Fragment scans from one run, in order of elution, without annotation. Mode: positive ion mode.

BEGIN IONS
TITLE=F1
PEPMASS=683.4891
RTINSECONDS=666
385.147 33
441.210 58
442.213 41
496.271 29
497.272 100
498.277 87
553.335 40
554.338 76
610.400 94
666.466 63
END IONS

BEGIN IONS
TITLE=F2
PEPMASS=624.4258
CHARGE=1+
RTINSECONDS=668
263.071 8
299.061 6
319.133 26
351.160 8
375.195 51
407.221 19
431.258 33
463.282 17
519.347 24
547.341 100
END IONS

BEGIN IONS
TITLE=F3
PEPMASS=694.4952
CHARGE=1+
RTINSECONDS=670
369.089 13
383.140 27
439.203 45
481.214 15
495.266 100
537.276 19
551.328 50
593.341 12
607.391 55
663.454 36
END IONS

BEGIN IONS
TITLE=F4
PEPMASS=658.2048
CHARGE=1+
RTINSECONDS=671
225.043 26
227.022 32
251.095 57
283.030 95
285.046 38
299.062 98
325.114 35
327.093 100
355.070 75
383.101 27
END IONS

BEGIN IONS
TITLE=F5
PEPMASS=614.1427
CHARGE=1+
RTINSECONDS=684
91.058 32
114.074 9
149.045 11
167.056 26
281.051 11
285.011 12
299.062 100
355.071 24
359.028 13
418.997 11
END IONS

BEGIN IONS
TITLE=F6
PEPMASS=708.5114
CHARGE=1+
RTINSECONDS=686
293.800 6
327.076 12
383.142 41
439.205 66
495.265 100
501.013 6
551.328 56
607.390 71
663.450 45
667.320 6
END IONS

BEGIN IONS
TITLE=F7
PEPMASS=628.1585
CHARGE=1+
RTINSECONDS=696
91.058 53
223.064 34
225.043 25
283.030 37
285.010 36
295.067 100
299.061 53
313.077 36
355.071 71
359.029 26
END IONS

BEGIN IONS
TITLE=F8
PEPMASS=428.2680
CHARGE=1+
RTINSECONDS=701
91.058 7
131.107 100
169.035 6
175.994 2
191.092 2
193.072 5
221.084 7
239.095 39
321.191 12
330.217 3
END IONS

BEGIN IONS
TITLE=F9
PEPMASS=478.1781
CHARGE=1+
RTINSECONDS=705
91.058 34
223.064 32
225.043 29
239.095 28
281.052 12
285.010 31
297.083 12
299.062 100
355.070 72
371.100 19
END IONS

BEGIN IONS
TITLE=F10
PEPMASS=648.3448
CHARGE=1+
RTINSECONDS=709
214.987 9
229.002 28
247.013 9
255.053 13
257.033 13
283.029 9
307.157 100
325.077 13
367.125 11
411.188 17
END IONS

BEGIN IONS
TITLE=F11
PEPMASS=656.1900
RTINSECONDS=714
91.058 100
167.055 49
223.064 26
225.043 32
268.978 22
285.010 50
299.062 49
355.070 75
359.028 48
383.101 36
END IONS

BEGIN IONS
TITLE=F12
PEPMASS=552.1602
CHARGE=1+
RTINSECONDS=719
91.058 15
223.064 58
225.042 38
239.059 21
282.280 15
283.030 34
295.066 100
299.061 69
313.079 21
369.085 90
END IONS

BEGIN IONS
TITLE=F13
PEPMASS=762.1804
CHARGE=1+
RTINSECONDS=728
91.058 100
167.055 64
225.042 38
285.008 33
299.062 87
355.070 80
359.029 95
418.995 82
429.089 61
489.053 33
END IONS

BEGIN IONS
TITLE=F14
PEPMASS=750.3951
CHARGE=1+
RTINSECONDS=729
91.058 27
93.037 11
105.074 22
133.104 13
147.120 15
229.002 19
257.034 11
307.158 100
467.195 15
495.228 34
END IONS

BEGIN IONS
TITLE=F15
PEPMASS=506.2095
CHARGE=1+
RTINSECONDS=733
91.058 38
225.043 33
227.022 70
239.095 58
251.095 100
283.030 73
285.046 35
299.060 23
327.093 67
383.101 72
END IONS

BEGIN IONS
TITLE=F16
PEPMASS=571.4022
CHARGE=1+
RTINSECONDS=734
356.202 2
428.294 6
444.253 100
484.358 17
500.317 7
514.331 2
515.339 18
END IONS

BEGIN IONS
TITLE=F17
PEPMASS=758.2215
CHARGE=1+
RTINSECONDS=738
91.058 42
149.045 14
167.056 39
225.042 18
239.095 31
299.061 100
344.978 16
355.071 13
359.029 38
415.040 16
END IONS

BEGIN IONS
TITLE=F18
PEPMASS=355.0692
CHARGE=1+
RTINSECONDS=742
91.058 100
93.037 4
103.076 4
107.108 4
114.074 18
162.125 4
268.978 24
285.009 72
303.020 25
355.070 68
END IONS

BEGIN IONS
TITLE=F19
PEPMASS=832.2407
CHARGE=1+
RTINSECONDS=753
91.058 72
167.055 49
225.043 25
239.095 77
268.977 20
285.010 31
299.062 100
355.070 90
359.027 29
373.083 27
END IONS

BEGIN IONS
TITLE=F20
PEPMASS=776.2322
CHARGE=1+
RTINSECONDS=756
91.058 85
167.055 31
223.064 32
225.043 29
285.010 64
299.062 100
355.070 93
359.028 66
371.101 25
429.089 21
END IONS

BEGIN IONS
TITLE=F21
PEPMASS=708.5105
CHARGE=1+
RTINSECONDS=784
285.916 4
327.079 9
383.141 34
439.203 53
495.266 100
551.329 53
593.863 4
607.391 58
663.456 43
END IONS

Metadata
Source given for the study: environmental samples
Acquired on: Q Exactive
Run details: setting: surface seawater, pier; material: seawater dissolved organic matter; method: acidic mobile phase
Title: 2D-DOM I
